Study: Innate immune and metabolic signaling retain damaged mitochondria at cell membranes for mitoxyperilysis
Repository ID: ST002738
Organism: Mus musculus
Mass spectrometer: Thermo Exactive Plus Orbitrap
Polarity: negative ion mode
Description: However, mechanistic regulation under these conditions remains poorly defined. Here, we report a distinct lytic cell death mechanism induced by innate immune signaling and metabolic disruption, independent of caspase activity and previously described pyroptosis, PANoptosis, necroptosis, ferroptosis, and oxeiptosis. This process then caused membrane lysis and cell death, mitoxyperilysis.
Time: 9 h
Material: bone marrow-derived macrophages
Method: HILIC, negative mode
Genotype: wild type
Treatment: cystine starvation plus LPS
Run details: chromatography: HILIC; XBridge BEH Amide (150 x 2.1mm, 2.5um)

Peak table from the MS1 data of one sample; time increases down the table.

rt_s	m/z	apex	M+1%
794	267.188	1.4e5	-
794	267.019	7.0e4	-
794	331.089	6.1e4	-
794	125.946	5.9e4	-
794	266.065	5.7e4	-
794	267.011	5.2e4	-
796	295.112	6.6e5	18
796	283.068	1.4e5	-
796	215.033	1.0e5	-
796	141.980	8.3e4	-
796	163.840	7.4e4	-
796	352.143	6.8e4	-
796	694.668	6.4e4	-
796	258.056	6.3e4	-
796	79.957	6.2e4	-
796	266.995	4.0e4	-
798	299.116	1.2e5	-
798	193.979	1.0e5	-
798	189.034	9.6e4	-
798	245.114	7.7e4	-
798	92.025	6.2e4	-
798	266.951	5.2e4	-
798	234.158	4.4e4	-
801	366.159	2.0e5	-
801	267.121	1.4e5	-
801	192.034	1.3e5	-
801	372.097	1.1e5	-
801	363.061	9.5e4	-
801	74.940	7.4e4	-
803	306.044	2.7e5	-
803	136.034	2.2e5	-
803	91.632	9.8e4	-
803	267.195	6.2e4	-
803	696.000	5.5e4	-
803	66.645	3.3e4	-
805	370.100	3.3e5	-
805	593.307	2.4e5	-
805	174.077	7.4e4	-
805	595.305	6.5e4	-
805	99.045	6.1e4	-
805	325.032	5.6e4	-
805	266.500	5.3e4	-
805	63.677	5.1e4	-
808	262.093	4.2e5	14
808	244.082	3.2e5	-
808	189.034	1.9e5	-
808	291.102	1.7e5	-
808	267.189	1.2e5	-
808	244.168	1.2e5	-
808	216.088	1.1e5	-
808	155.046	7.3e4	-
810	736.926	1.4e5	138
810	130.051	1.0e5	-
810	482.254	5.0e4	52
813	134.866	9.3e5	-
813	304.047	8.3e5	-
813	279.102	5.3e5	-
813	166.837	5.1e5	-
813	134.023	2.6e5	-
813	749.936	2.4e5	62
813	224.060	2.4e5	-
813	71.054	1.6e5	-
813	735.918	1.1e5	63
813	66.895	9.9e4	-
813	92.025	9.8e4	-
813	62.861	9.0e4	-
813	136.028	8.5e4	-
813	260.071	7.0e4	-
813	71.280	3.2e4	-
813	694.002	3.1e4	-
815	290.088	1.6e5	-
815	266.959	1.6e5	-
815	177.041	1.4e5	-
815	708.895	1.1e5	100
815	297.104	1.1e5	-
815	267.135	9.0e4	-
815	192.053	8.8e4	-
815	676.892	7.4e4	-
815	348.054	6.9e4	-
815	836.013	5.8e4	-
815	399.061	3.1e4	-
817	342.200	3.1e4	-
820	328.224	5.6e4	-
820	263.123	4.5e4	-
820	356.105	3.6e4	-
820	147.030	3.5e4	-
822	178.040	7.7e5	-
822	466.211	1.8e5	-
822	123.902	1.5e5	-
822	198.090	1.2e5	-
822	320.128	1.2e5	14
822	234.080	9.3e4	-
822	125.900	8.0e4	-
822	167.837	5.3e4	-
822	298.990	3.7e4	-
822	751.446	3.2e4	-
825	363.112	9.1e5	16
825	183.016	1.1e5	-
825	155.911	5.9e4	-
825	360.196	5.4e4	-
